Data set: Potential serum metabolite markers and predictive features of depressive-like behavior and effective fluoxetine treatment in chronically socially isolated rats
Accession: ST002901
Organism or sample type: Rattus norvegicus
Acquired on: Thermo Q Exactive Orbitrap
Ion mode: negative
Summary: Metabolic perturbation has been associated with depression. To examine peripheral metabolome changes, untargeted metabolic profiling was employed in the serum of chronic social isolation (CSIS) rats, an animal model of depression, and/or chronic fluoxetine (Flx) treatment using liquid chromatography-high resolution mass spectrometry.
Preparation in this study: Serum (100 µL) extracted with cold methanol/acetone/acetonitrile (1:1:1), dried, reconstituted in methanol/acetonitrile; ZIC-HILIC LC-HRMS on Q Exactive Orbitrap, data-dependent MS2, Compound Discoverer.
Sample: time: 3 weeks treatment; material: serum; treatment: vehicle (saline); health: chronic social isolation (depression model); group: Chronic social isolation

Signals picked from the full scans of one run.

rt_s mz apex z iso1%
633 145.951 5.0e4 - -
636 128.965 4.3e5 - -
636 804.648 3.8e5 - -
636 120.929 3.5e5 - -
636 286.853 3.0e5 - -
636 424.870 2.8e5 - -
636 370.815 2.7e5 - -
636 340.908 2.6e5 - -
636 454.776 2.5e5 - -
636 60.976 2.3e5 - -
636 538.737 2.3e5 - -
636 128.967 2.2e5 - -
636 372.812 2.1e5 - -
636 456.774 1.8e5 - -
636 288.851 1.7e5 - -
636 622.700 1.7e5 - -
636 540.735 1.7e5 - -
636 128.969 1.6e5 - -
636 256.947 1.6e5 - -
636 624.697 1.4e5 - -
636 708.659 1.4e5 - -
636 532.792 1.2e5 - -
636 218.991 1.1e5 - -
636 142.976 1.1e5 - -
636 792.619 1.1e5 - -
636 448.831 1.0e5 - -
636 89.015 8.0e4 - -
636 626.694 7.4e4 - -
636 426.868 7.2e4 - -
636 790.622 6.9e4 - -
636 170.971 6.2e4 - -
636 342.907 5.5e4 - -
636 616.754 5.5e4 - -
636 458.771 4.9e4 - -
636 534.790 4.3e4 - -
636 122.927 4.1e4 - -
636 143.072 3.1e4 - -
636 366.867 3.1e4 - -
636 132.076 2.4e4 - -
636 442.812 1.9e4 - -
639 552.762 5.4e5 - -
639 636.724 4.9e5 - -
639 759.670 4.6e5 1 71
639 468.800 4.3e5 - -
639 720.686 4.1e5 - -
639 384.839 3.7e5 - -
639 884.613 3.5e5 - -
639 675.709 2.1e5 - -
639 300.878 2.0e5 - -
639 508.831 1.7e5 - -
639 592.792 1.4e5 - -
639 364.869 1.2e5 - -
639 706.660 1.0e5 - -
639 132.963 7.8e4 - -
639 676.754 6.5e4 - -
639 700.715 4.7e4 - -
639 470.874 3.9e4 - -
639 386.914 3.9e4 - -
639 90.020 2.9e4 - -
639 554.836 2.6e4 - -
639 123.010 2.1e4 - -
639 119.026 1.7e4 - -
643 280.908 1.2e5 - -
646 196.948 7.8e4 - -
646 81.046 5.3e4 - -
646 125.037 4.8e4 - -
646 89.015 4.3e4 - -
649 190.929 2.7e5 - -
649 134.866 2.0e5 - -
649 146.940 1.4e5 - -
649 155.875 1.2e5 - -
649 224.078 1.0e5 - -
649 192.929 6.9e4 - -
649 263.097 6.9e4 - -
649 89.036 6.2e4 - -
649 102.950 3.8e4 - -
649 138.032 3.7e4 - -
649 540.331 3.5e4 - -
649 146.925 3.0e4 - -
649 96.961 2.7e4 - -
649 197.023 2.6e4 - -
649 194.925 2.5e4 - -
649 97.030 2.2e4 - -
649 82.030 1.4e4 - -
649 189.932 1.4e4 - -
653 116.930 2.3e5 - -
653 231.932 1.5e5 - -
653 99.927 1.5e5 - -
653 289.973 1.1e5 - -
653 173.963 1.0e5 - -
653 95.977 9.6e4 - -
653 244.968 8.1e4 - -
653 155.953 6.7e4 - -
653 754.825 5.5e4 - -
653 174.957 4.0e4 - -
653 117.930 3.5e4 - -
653 201.958 3.2e4 - -
653 241.974 3.0e4 - -
653 267.072 2.5e4 - -
653 139.005 2.4e4 - -
653 100.927 2.1e4 - -
653 89.042 2.0e4 - -
653 84.952 1.8e4 - -
653 237.062 1.6e4 - -
653 121.006 1.3e4 - -
656 149.047 4.7e5 1 6
656 132.068 1.9e5 - -
656 115.053 1.5e5 - -
656 273.145 1.2e5 - -
656 290.065 7.5e4 - -
656 171.948 7.1e4 - -
656 157.038 3.1e4 - -
656 131.047 2.4e4 - -
656 156.068 2.1e4 - -
656 114.021 1.8e4 - -
656 89.008 1.6e4 - -
656 172.959 1.4e4 - -
659 697.311 2.6e5 - -
659 147.031 1.9e5 - -
659 133.015 1.6e5 - -
659 196.075 1.4e5 - -
659 315.093 8.9e4 - -
659 274.091 5.9e4 - -
659 293.049 4.8e4 - -
659 191.057 4.2e4 - -
659 276.110 3.2e4 - -
659 175.026 2.9e4 - -
659 144.031 2.5e4 - -
659 187.943 2.2e4 - -
659 203.937 1.8e4 - -
659 98.026 1.6e4 - -
659 134.001 1.4e4 - -
659 115.016 1.4e4 - -
659 135.077 1.3e4 - -
659 118.017 1.1e4 - -
662 89.022 4.7e5 - -
662 89.029 1.2e5 - -
662 89.002 1.1e5 - -
662 73.971 1.0e5 - -
662 247.044 9.1e4 - -
662 221.013 7.9e4 - -
662 290.088 6.9e4 - -
662 83.025 6.2e4 - -
662 342.119 2.9e4 - -
662 82.954 2.3e4 - -
662 126.021 2.3e4 - -
662 568.362 2.0e4 - -
662 118.060 1.5e4 - -
662 185.119 1.4e4 - -
666 89.028 3.9e5 1 10
666 86.000 1.9e5 - -
666 203.018 1.1e5 - -
666 89.047 1.0e5 - -
666 112.042 5.8e4 - -
666 93.010 4.4e4 - -
669 100.935 2.5e5 - -
669 474.966 2.5e5 - -
669 115.922 1.7e5 - -
669 144.925 1.6e5 - -
669 73.030 7.9e4 - -
672 496.949 4.9e5 - -
672 71.014 4.7e5 - -
672 374.906 3.6e5 - -
672 238.932 3.4e5 - -
672 104.955 3.3e5 - -
672 180.965 3.3e5 - -
672 248.947 3.2e5 - -
672 170.945 2.0e5 - -
672 194.989 1.7e5 - -
672 154.997 1.5e5 - -
672 658.390 1.4e5 - -
672 180.963 1.4e5 - -
672 444.891 1.2e5 - -
672 714.845 1.1e5 - -
672 834.363 9.1e4 - -
672 84.321 8.9e4 - -
672 316.796 8.8e4 - -
675 428.961 4.6e5 - -
675 794.865 4.5e5 - -
675 112.980 4.3e5 - -
675 827.856 3.7e5 - -
675 127.002 3.7e5 - -
675 113.019 3.6e5 - -
675 306.919 3.6e5 - -
675 88.099 3.5e5 - -
675 894.841 3.3e5 - -
675 79.239 2.1e5 - -
675 578.869 2.1e5 - -
675 698.389 2.0e5 - -
675 65.434 1.9e5 - -
675 62.241 1.9e5 - -
675 96.236 1.9e5 - -
675 76.767 1.8e5 - -
675 113.234 1.7e5 - -
675 69.212 1.7e5 - -
675 719.859 1.6e5 - -
675 646.857 1.6e5 - -
675 651.871 1.3e5 - -
675 308.916 1.2e5 - -
675 685.865 1.1e5 - -
675 95.653 8.7e4 - -
679 738.889 5.2e5 1 21
679 835.901 4.3e5 - -
679 84.991 3.9e5 - -
679 452.948 3.1e5 - -
679 384.956 3.1e5 - -
679 316.963 2.9e5 - -
679 746.891 2.8e5 2 54
679 510.881 2.6e5 - -
679 248.971 2.6e5 - -
679 678.900 2.4e5 - -
679 664.395 2.2e5 - -
679 520.951 2.0e5 - -
679 848.874 1.9e5 - -
679 248.943 1.7e5 - -
679 387.115 1.6e5 - -
679 555.406 1.5e5 - -
679 130.231 1.2e5 - -
679 782.832 8.4e4 - -
682 112.955 3.5e5 - -
682 564.936 3.0e5 - -
682 692.383 2.3e5 - -
682 726.377 2.3e5 - -
682 209.067 2.0e5 - -
682 781.386 1.3e5 - -
682 147.228 1.1e5 - -
682 630.904 1.0e5 - -
682 248.855 7.9e4 - -
685 262.976 4.3e5 - -
685 732.383 2.1e5 - -
685 112.956 1.9e5 - -
685 112.053 1.4e5 - -
685 112.970 8.2e4 - -
688 833.862 3.6e5 - -
688 766.376 2.1e5 - -
688 68.995 1.5e5 - -
688 112.977 1.5e5 - -
688 610.911 1.3e5 - -
688 80.543 9.0e4 - -
688 727.881 8.5e4 - -
688 224.078 5.2e4 - -
692 861.350 5.4e5 - -
692 697.887 5.1e5 - -
692 629.899 4.8e5 - -
692 799.868 4.3e5 2 49
692 806.875 3.6e5 - -
692 88.099 3.5e5 - -
692 632.924 2.8e5 - -
692 867.856 2.3e5 - -
692 112.995 2.0e5 - -
692 76.767 2.0e5 - -
692 588.947 2.0e5 - -
692 700.912 1.9e5 - -
692 69.212 1.8e5 - -
692 113.001 1.6e5 - -
692 84.322 1.6e5 - -
692 603.917 1.5e5 - -
692 874.863 1.4e5 - -
692 72.989 1.4e5 - -
692 112.978 1.4e5 - -
692 768.900 1.4e5 - -
692 895.344 1.0e5 - -
692 171.028 9.3e4 - -
692 164.224 8.8e4 - -
692 836.887 7.4e4 - -
692 108.008 7.3e4 - -
692 163.026 7.3e4 - -
692 80.600 5.6e4 - -
692 181.221 5.1e4 - -
695 765.875 5.5e5 - -
695 595.905 2.7e5 - -
695 712.893 2.4e5 - -
695 644.905 1.9e5 - -
695 787.846 1.3e5 - -
695 467.942 1.2e5 - -
695 535.929 1.0e5 - -
695 583.883 8.3e4 - -
698 113.020 1.8e5 - -
698 753.852 1.6e5 - -
698 617.878 1.1e5 - -
701 394.890 7.4e4 - -
705 616.419 5.2e5 - -
705 217.083 3.6e5 - -
705 195.039 3.2e5 - -
705 616.922 1.0e5 - -
705 112.997 1.0e5 - -
705 89.016 5.1e4 - -
708 455.102 1.9e5 - -
708 144.068 5.5e4 - -
708 93.009 4.7e4 - -
714 75.009 5.5e5 - -
714 89.014 3.6e4 - -
718 189.089 3.7e5 - -
718 125.019 2.3e5 - -
718 461.038 1.3e5 - -
718 116.037 5.2e4 - -
718 138.021 5.0e4 - -
718 179.052 4.3e4 - -
721 89.022 3.5e5 - -
721 101.073 2.9e5 - -
721 325.063 2.2e5 - -
721 167.045 2.0e5 - -
721 125.037 1.8e5 - -
721 109.042 1.3e5 - -
721 271.008 9.8e4 - -
721 280.104 8.8e4 - -
721 221.067 6.9e4 - -
721 230.997 5.9e4 - -
721 82.030 5.5e4 - -
724 387.114 3.4e5 - -
724 71.014 2.9e5 - -
724 201.039 1.5e5 - -
727 261.023 9.4e4 - -
731 240.010 5.4e5 1 4
731 89.022 4.0e5 - -
731 272.086 2.7e5 1 7
731 267.021 2.0e5 - -
731 307.997 1.9e5 - -
731 299.097 7.5e4 - -
731 340.073 5.7e4 - -
731 243.060 5.5e4 - -
731 89.035 5.4e4 - -
731 89.015 5.2e4 - -
731 119.055 2.4e4 - -
731 237.062 1.5e4 - -
731 77.015 1.4e4 - -
731 127.005 1.4e4 - -
731 114.029 1.3e4 - -
734 284.098 5.6e5 - -
734 145.099 4.9e5 - -
734 148.063 4.6e5 - -
734 114.021 4.3e5 - -
734 216.049 3.9e5 - -
734 91.029 3.0e5 - -
734 189.014 2.9e5 - -
734 176.031 2.5e5 - -
734 61.988 2.4e5 - -
734 86.000 2.0e5 - -
734 161.995 1.9e5 - -
734 72.009 1.8e5 - -
734 256.092 1.0e5 - -
734 77.029 9.9e4 - -
734 201.089 8.8e4 - -
734 262.054 6.4e4 - -
734 95.026 6.2e4 - -
734 161.058 5.5e4 - -
734 163.992 5.2e4 - -
734 203.961 5.0e4 - -
734 111.021 4.2e4 - -
734 171.078 3.9e4 - -
734 219.015 2.3e4 - -
734 89.009 1.7e4 - -
734 253.057 1.6e4 - -
734 128.073 1.4e4 - -
734 153.032 1.3e4 - -
737 92.035 5.4e5 - -
737 71.014 2.4e5 - -
737 88.041 9.8e4 - -
737 250.093 7.2e4 - -
737 275.088 6.4e4 - -
737 176.057 6.0e4 - -
737 269.076 5.4e4 - -
737 176.021 3.8e4 - -
737 160.063 2.5e4 - -
737 220.056 2.4e4 - -
737 324.094 2.0e4 - -
737 164.073 1.9e4 - -
737 112.042 1.5e4 - -
737 378.241 1.4e4 - -
737 123.010 1.0e4 - -
741 149.995 4.4e5 - -
741 247.094 1.8e5 - -
741 200.018 1.3e5 - -
741 222.000 9.0e4 - -
741 219.099 6.1e4 - -
741 205.029 4.4e4 - -
741 115.005 3.4e4 - -
741 138.032 3.3e4 - -
741 227.011 2.5e4 - -
741 218.964 2.5e4 - -
741 318.081 2.3e4 - -
741 540.330 1.9e4 - -
741 94.005 1.7e4 - -
741 303.233 1.3e4 - -
741 309.102 1.1e4 - -
744 89.022 3.7e5 - -
744 387.114 1.3e5 - -
744 128.961 1.3e5 - -
744 89.048 9.2e4 - -
744 66.010 7.7e4 - -
744 270.091 3.9e4 - -
744 289.987 3.1e4 - -
744 520.910 1.2e4 - -
744 68.014 1.2e4 - -
744 121.042 1.1e4 - -
744 171.029 1.0e4 - -
744 157.038 1.0e4 - -
744 163.051 8.9e3 - -
747 360.974 3.0e4 - -
747 452.923 2.9e4 - -
